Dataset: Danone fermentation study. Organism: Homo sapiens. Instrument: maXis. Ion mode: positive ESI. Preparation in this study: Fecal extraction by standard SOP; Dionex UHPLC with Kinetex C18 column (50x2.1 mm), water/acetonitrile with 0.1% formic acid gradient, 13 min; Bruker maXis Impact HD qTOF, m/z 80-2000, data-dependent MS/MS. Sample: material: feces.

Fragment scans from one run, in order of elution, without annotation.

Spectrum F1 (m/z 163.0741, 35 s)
m/z|Intensity
97.988|4.2
105.034|29.2
116.004|4.2
116.969|4.9
118.063|5.3
119.000|4.2
120.082|4.4
126.049|4.7
127.077|7.8
135.043|4.9
136.037|8.5
139.005|4.0
141.046|5.9
141.097|4.0
146.098|4.9
149.111|4.9
163.076|100.0

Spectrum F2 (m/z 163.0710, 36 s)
m/z|Intensity
87.045|12.3
105.033|100.0
120.025|8.6
122.043|14.1
127.072|10.0
138.063|16.4
139.035|13.2
146.019|10.0
151.030|9.5

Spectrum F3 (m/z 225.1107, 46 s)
m/z|Intensity
93.070|7.5
99.041|9.4
121.077|5.2
123.040|9.7
123.077|8.4
125.057|5.8
126.054|7.5
131.088|8.4
139.052|7.1
145.009|7.5
146.063|5.5
159.968|6.5
160.112|16.2
182.025|6.2
185.989|9.4
201.005|5.8
207.090|11.7
208.027|5.8
208.063|6.5
217.045|7.8
221.010|7.1
225.111|100.0

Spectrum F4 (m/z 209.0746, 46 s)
m/z|Intensity
99.021|6.5
99.045|5.7
105.032|10.9
123.069|5.7
131.046|5.3
133.114|4.0
143.069|4.2
146.060|100.0
147.061|26.1
148.041|4.0
149.057|24.0
154.073|6.9
159.049|9.7
162.094|5.1
181.086|5.3
184.978|4.2
188.863|4.4
190.042|6.3
191.051|4.8
204.121|6.9
209.077|34.9

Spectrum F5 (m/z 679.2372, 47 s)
m/z|Intensity
179.046|4.8
306.258|4.4
337.035|4.3
337.107|54.4
338.120|7.6
365.136|100.0
366.135|22.3
367.143|4.4
367.166|4.0
403.096|4.0
446.807|4.2

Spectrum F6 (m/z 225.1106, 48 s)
m/z|Intensity
105.038|8.2
113.073|6.8
136.034|7.2
141.050|6.1
149.129|6.8
150.052|8.2
154.947|7.8
158.982|5.5
160.104|8.2
166.046|7.2
166.974|6.8
171.057|9.6
178.003|6.8
178.085|8.9
179.004|7.8
179.117|5.5
183.061|5.5
192.999|7.5
204.131|9.2
205.014|7.8
207.095|7.5
208.145|7.8
221.159|10.2
223.097|6.8
223.149|8.5
225.110|100.0

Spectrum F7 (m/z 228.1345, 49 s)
m/z|Intensity
86.095|8.2
105.069|6.4
116.071|7.9
117.057|5.5
121.074|7.3
138.104|12.0
141.096|17.2
142.934|9.0
149.059|16.0
153.054|9.9
154.099|4.7
161.053|9.0
167.073|6.7
182.091|48.7
183.100|5.5
186.948|6.1
188.034|6.1
193.077|7.0
195.059|11.1
197.041|7.0
209.043|8.2
210.101|4.7
211.104|6.4
215.056|7.3
223.050|5.5
228.137|100.0

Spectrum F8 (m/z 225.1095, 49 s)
m/z|Intensity
95.049|5.6
101.041|4.6
105.031|6.6
111.086|8.5
117.939|8.3
118.068|6.6
138.102|5.8
141.957|5.6
151.078|3.9
154.944|7.1
161.974|6.3
163.074|3.9
167.070|6.3
172.955|14.4
174.028|5.8
175.121|4.6
177.982|4.4
178.004|3.9
188.126|8.3
195.026|5.4
200.968|4.9
202.999|5.6
203.023|4.6
203.945|8.3
207.085|3.9
211.099|8.3
215.013|4.4
225.110|100.0

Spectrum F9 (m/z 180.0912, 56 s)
m/z|Intensity
108.080|5.6
109.041|5.0
118.043|5.4
125.094|15.4
127.049|7.1
143.106|6.1
144.062|31.8
151.072|6.5
152.058|7.1
155.037|5.0
156.084|11.5
156.973|6.5
159.035|5.6
159.089|5.4
162.084|8.2
165.043|4.1
168.032|4.3
171.086|100.0
173.048|10.2
176.944|8.4
180.090|74.2

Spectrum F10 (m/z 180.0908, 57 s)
m/z|Intensity
109.045|8.2
118.046|12.8
125.063|4.4
125.098|6.1
127.056|7.9
144.064|17.1
150.053|5.7
171.086|100.0
171.112|5.4
171.131|5.8
171.158|4.3
171.181|5.9
172.088|7.8
175.219|4.0
180.090|65.1

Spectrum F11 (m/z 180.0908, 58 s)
m/z|Intensity
107.081|8.9
118.044|8.6
125.094|5.0
141.023|4.7
143.074|4.7
143.110|7.0
144.068|5.3
148.035|4.1
151.070|6.0
163.132|4.4
167.034|4.1
171.086|100.0
172.095|4.1
180.091|99.5

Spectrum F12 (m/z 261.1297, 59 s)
m/z|Intensity
86.102|4.8
105.037|3.4
107.080|2.5
125.097|4.1
126.099|2.4
143.084|1.9
143.106|17.6
143.954|3.4
143.991|2.7
144.062|3.0
144.994|1.7
148.083|1.8
159.077|1.8
161.086|2.6
171.020|2.0
171.087|17.5
171.211|2.1
173.994|2.3
179.139|2.2
180.091|41.3
182.089|3.3
186.032|2.3
188.041|2.2
201.058|2.1
206.077|3.1
217.074|13.4
223.054|2.2
231.088|1.8
232.039|2.0
235.087|5.7
237.074|3.4
243.031|3.4
244.998|2.2
259.117|2.6
261.132|100.0

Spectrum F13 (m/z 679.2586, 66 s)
m/z|Intensity
183.103|4.2
225.120|4.5
337.105|61.0
338.107|14.2
339.124|5.7
365.138|100.0
366.139|17.9
427.039|4.3
430.343|4.1

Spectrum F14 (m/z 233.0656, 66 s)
m/z|Intensity
80.949|52.5
103.039|62.7
105.037|100.0
112.993|28.8
124.987|39.0
163.077|33.9
170.063|30.5
172.952|98.3
173.088|52.5
179.063|32.2
186.121|28.8
188.105|54.2
189.010|49.1
192.973|45.8
195.067|33.9
197.005|30.5
201.094|37.3
206.081|28.8
209.072|79.7
211.944|33.9
213.270|45.8
215.020|33.9
216.031|64.4
218.073|98.3
227.022|27.1

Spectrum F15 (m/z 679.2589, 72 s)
m/z|Intensity
337.104|36.0
338.106|12.6
365.136|100.0
365.184|4.1
366.138|21.7

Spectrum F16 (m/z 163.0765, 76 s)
m/z|Intensity
91.029|10.5
95.083|7.0
98.973|6.7
105.030|19.8
106.039|6.4
117.978|6.7
120.005|7.6
139.073|8.4
163.077|100.0

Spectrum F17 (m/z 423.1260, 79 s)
m/z|Intensity
105.036|9.2
123.043|56.4
124.046|5.7
137.058|6.0
139.041|77.1
140.044|5.7
140.061|7.2
147.044|9.7
152.992|9.5
161.053|6.5
165.058|12.2
175.110|5.7
179.075|8.0
180.988|5.7
189.048|7.7
199.050|5.7
206.027|6.2
207.064|20.6
220.866|7.0
233.083|9.5
250.049|11.4
265.144|6.5
273.044|9.7
278.104|5.5
291.087|100.0
291.307|7.5
292.086|10.7
320.925|6.0
321.051|6.7
346.994|6.5
365.135|6.5
366.152|7.2
370.926|6.5
388.892|5.7
407.948|7.0
418.806|6.5

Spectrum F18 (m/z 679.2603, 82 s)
m/z|Intensity
269.828|4.1
337.104|63.5
338.101|11.0
365.136|100.0
366.136|17.2
399.056|5.3

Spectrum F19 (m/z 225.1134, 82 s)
m/z|Intensity
81.006|4.7
105.033|7.6
113.967|5.0
115.980|8.2
117.970|5.3
136.905|5.0
146.998|5.5
151.038|5.8
158.015|7.6
163.022|5.3
163.079|5.8
184.967|5.3
207.132|6.8
213.991|4.7
225.110|100.0

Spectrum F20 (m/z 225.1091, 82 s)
m/z|Intensity
136.085|7.9
138.984|5.9
140.051|4.6
150.100|5.6
166.125|10.2
183.089|8.2
192.042|7.7
193.034|5.1
196.046|4.8
197.080|5.1
215.019|7.9
222.030|6.1
225.108|100.0

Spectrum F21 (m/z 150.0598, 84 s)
m/z|Intensity
80.991|11.0
99.005|12.0
105.015|14.0
105.034|100.0
106.037|18.0
124.084|11.5
131.995|14.0
146.030|9.5

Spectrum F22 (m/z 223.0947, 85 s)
m/z|Intensity
84.959|5.7
98.073|6.7
98.974|5.4
105.031|14.0
106.036|6.2
136.934|7.3
141.943|9.3
154.949|8.3
155.105|6.0
178.998|4.4
185.084|8.6
197.047|5.4
199.144|7.5
205.082|6.7
207.121|5.7
213.966|5.7
223.096|100.0

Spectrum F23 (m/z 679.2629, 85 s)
m/z|Intensity
337.105|55.1
338.103|7.7
365.136|100.0
366.138|23.1

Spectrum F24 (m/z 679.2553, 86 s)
m/z|Intensity
112.992|4.6
305.098|4.1
334.909|4.9
336.705|4.5
337.105|68.1
338.108|18.7
365.060|4.1
365.136|100.0
366.139|30.8
418.954|5.5
514.969|4.1
515.088|5.1
592.048|4.4
594.873|4.2

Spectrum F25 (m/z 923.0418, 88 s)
m/z|Intensity
175.987|6.2
185.951|4.3
207.954|4.4
229.919|7.1
236.963|8.2
245.937|5.5
247.932|28.2
248.912|4.2
250.911|7.8
264.926|4.5
268.923|8.0
319.929|8.1
321.933|23.2
339.941|11.6
341.944|6.7
342.915|5.9
342.949|5.1
431.944|13.0
433.947|14.2
451.949|5.3
452.934|4.5
453.915|4.3
453.950|21.0
543.965|4.2
545.956|9.9
565.962|24.9
566.954|6.1
655.977|4.6
657.984|4.5
658.978|5.5
677.981|42.7
678.976|14.7
769.986|6.5
789.986|100.0
790.992|16.8
791.991|6.4

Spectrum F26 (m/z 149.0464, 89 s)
m/z|Intensity
105.034|100.0
107.048|9.3
116.054|7.1
117.036|10.8
121.029|5.6
130.010|5.2
131.933|4.1
131.996|5.6
141.939|8.5
143.043|6.2

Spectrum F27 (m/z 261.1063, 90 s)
m/z|Intensity
139.041|6.7
140.050|7.3
144.099|7.6
149.059|9.8
176.108|8.6
184.059|7.6
188.064|8.9
213.088|5.7
215.019|16.5
216.979|6.7
225.143|7.9
231.904|6.0
245.072|8.9
259.088|5.4
261.108|100.0

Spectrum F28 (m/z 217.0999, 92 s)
m/z|Intensity
99.043|7.1
105.038|4.9
105.045|6.1
109.100|6.8
111.006|9.2
115.056|12.6
129.057|9.2
144.018|6.8
144.040|6.4
144.080|100.0
145.091|13.8
169.052|11.7
179.002|16.6
181.092|7.7
183.102|33.4
187.915|6.4
189.004|6.1
192.020|6.4
197.014|22.1
201.113|13.5
215.022|19.9
217.099|53.1

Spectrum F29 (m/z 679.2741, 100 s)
m/z|Intensity
159.193|4.9
337.105|62.6
338.103|20.2
339.108|4.4
365.136|100.0
366.140|41.7
367.142|8.7
564.353|4.3

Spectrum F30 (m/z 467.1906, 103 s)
m/z|Intensity
106.032|7.8
120.079|6.9
126.056|9.1
149.062|7.2
165.074|7.2
169.078|11.8
179.003|6.2
180.993|9.8
198.027|14.4
211.042|7.2
216.113|7.5
223.094|6.5
224.103|7.2
233.081|7.5
238.136|8.8
253.055|7.5
269.055|9.1
283.154|6.9
287.124|8.8
295.092|7.8
302.984|9.5
318.971|7.5
359.958|13.1
372.878|6.2
373.005|6.9
373.086|6.9
373.267|6.9
380.919|9.1
381.137|7.5
407.154|13.4
425.191|6.9
436.741|7.5
449.196|7.8
464.816|9.1
465.134|7.5
467.186|100.0

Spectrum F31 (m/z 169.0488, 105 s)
m/z|Intensity
81.069|2.9
83.972|2.3
100.037|2.9
105.035|2.7
109.010|2.5
109.029|14.3
109.929|3.6
111.009|3.1
113.053|3.3
122.057|2.0
124.016|1.8
126.030|17.2
126.095|2.8
141.029|2.8
141.054|40.8
142.060|3.9
146.004|3.4
147.046|2.3
151.041|6.8
151.065|3.7
153.053|2.2
158.957|2.2
167.001|3.3
169.049|100.0

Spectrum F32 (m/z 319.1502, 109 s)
m/z|Intensity
107.053|8.3
116.060|9.3
117.001|8.0
132.084|14.0
135.083|7.6
136.074|8.0
137.049|10.6
138.051|15.3
145.017|9.3
153.096|8.6
163.028|8.6
163.078|8.6
169.060|10.6
176.078|10.6
197.010|8.0
199.034|11.3
204.049|11.6
210.086|8.0
229.081|8.0
232.077|14.0
234.146|9.3
243.121|8.3
259.122|25.2
268.082|9.6
271.082|8.3
272.028|9.6
277.018|9.3
277.083|7.6
277.132|21.3
278.125|12.0
283.225|8.0
295.871|7.6
301.065|9.3
302.120|8.6
311.085|12.0
319.153|100.0

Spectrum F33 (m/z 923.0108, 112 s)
m/z|Intensity
175.990|3.4
229.922|5.4
237.961|3.5
238.953|3.4
245.938|7.2
246.920|2.8
247.934|14.3
248.916|2.9
250.910|7.4
259.938|4.9
299.929|6.0
319.930|4.0
320.923|3.4
321.931|20.5
431.949|6.8
433.938|4.3
451.951|4.8
453.954|6.7
454.913|2.8
454.945|4.4
456.960|2.6
523.953|3.3
543.950|3.3
545.979|4.9
563.967|5.6
565.963|14.2
566.945|2.9
657.969|6.9
675.978|5.5
677.979|43.0
678.966|5.9
789.991|50.2
790.986|8.1
808.002|2.9
809.010|3.3
923.014|100.0

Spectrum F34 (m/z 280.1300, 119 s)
m/z|Intensity
84.082|8.0
105.034|6.2
119.060|19.4
138.056|10.4
141.068|6.0
149.070|21.5
150.057|7.5
150.998|8.6
153.096|8.3
156.977|6.5
165.068|20.7
167.086|13.0
179.064|6.2
184.074|18.1
185.081|8.3
197.090|6.5
202.046|8.0
211.052|6.7
217.053|8.8
219.047|7.5
221.087|6.0
223.060|7.3
247.063|6.0
251.984|6.5
253.065|11.9
253.960|6.5
258.976|7.3
259.057|10.4
259.083|13.2
260.068|11.4
261.049|6.5
262.117|10.6
268.071|59.1
269.076|13.7
277.075|7.3
280.132|100.0

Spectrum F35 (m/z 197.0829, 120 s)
m/z|Intensity
95.084|9.0
98.052|12.8
105.033|12.5
120.072|8.1
123.024|7.5
123.075|6.9
124.049|8.4
125.058|17.8
133.018|7.2
133.069|17.4
137.032|11.5
148.010|7.8
150.092|7.5
151.039|100.0
153.059|10.6
154.969|10.3
165.065|7.8
170.047|5.3
172.974|10.9
173.983|6.5
174.988|6.9
181.092|10.3
185.092|8.7
197.084|22.7

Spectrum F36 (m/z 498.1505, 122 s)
m/z|Intensity
104.951|4.7
115.076|4.4
125.059|12.2
128.108|4.8
133.052|8.1
140.055|4.7
153.052|9.3
170.057|6.8
174.996|4.2
185.035|6.2
185.080|100.0
186.084|14.2
194.053|7.0
197.083|9.9
209.085|11.9
215.022|4.4
227.095|19.0
264.087|4.4
281.106|14.2
281.139|4.4
283.151|7.8
291.042|5.2
295.109|4.4
299.111|7.9
300.855|4.7
301.063|6.6
301.085|5.6
311.056|5.2
337.107|4.9
347.131|11.4
383.017|5.2
403.091|8.5
453.136|5.5
495.163|4.9
496.205|6.0
498.149|30.5

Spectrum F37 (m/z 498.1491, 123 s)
m/z|Intensity
97.027|4.3
133.051|12.0
153.054|10.4
170.056|4.1
185.081|100.0
186.085|9.6
197.076|5.0
209.083|9.3
227.090|9.1
281.101|7.1
281.135|4.1
301.064|7.1
314.065|4.8
315.093|5.3
317.120|8.7
337.100|7.5
347.138|5.2
453.139|4.1
495.201|4.1
496.181|6.2
496.223|4.9
498.147|50.3

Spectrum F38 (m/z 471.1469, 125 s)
m/z|Intensity
105.025|4.9
112.078|4.8
114.017|3.9
133.104|6.3
169.063|3.9
197.010|6.7
224.986|4.4
244.969|4.4
245.979|4.0
251.124|16.7
253.979|4.6
255.096|4.6
259.057|4.2
281.057|4.4
281.094|5.1
296.167|6.2
307.098|5.6
313.093|4.0
317.086|17.8
320.121|5.5
330.096|4.2
332.390|7.7
337.113|6.0
354.135|4.2
364.107|5.3
365.143|6.2
373.110|4.2
380.106|3.9
385.131|4.6
393.202|6.5
409.052|4.0
452.121|3.9
455.087|4.0
466.691|8.5
469.168|4.9
471.147|100.0

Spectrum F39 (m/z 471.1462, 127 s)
m/z|Intensity
86.096|4.1
105.030|8.3
128.030|5.9
133.058|7.5
142.093|6.1
145.047|6.1
173.025|5.3
210.990|5.1
212.027|4.3
216.029|4.9
223.067|9.5
229.128|4.5
233.073|4.5
235.034|6.5
239.127|5.3
251.125|8.1
253.194|7.7
261.017|4.9
263.142|4.5
265.144|4.3
267.064|6.1
301.140|4.5
306.116|9.9
314.043|5.5
317.087|17.7
341.141|4.3
355.167|7.5
360.176|5.7
377.098|5.3
382.441|8.9
409.934|4.1
443.655|5.5
446.759|4.5
452.056|6.7
458.166|4.7
471.151|100.0

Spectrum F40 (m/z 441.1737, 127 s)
m/z|Intensity
86.097|8.4
121.025|4.2
132.087|4.4
155.065|5.7
159.037|4.2
161.063|4.0
162.993|4.4
163.067|4.4
167.081|4.2
187.042|5.0
203.074|4.8
219.111|5.2
219.990|5.9
225.109|4.0
233.076|16.6
241.109|6.3
259.018|3.8
261.009|3.8
261.117|4.0
263.066|4.0
265.101|6.1
277.105|5.7
283.143|5.4
288.042|4.6
292.848|5.2
301.084|4.8
316.943|3.8
318.199|3.8
341.060|4.0
350.155|4.0
380.128|5.7
397.132|6.3
408.090|4.0
408.676|5.5
425.099|5.4
441.172|100.0
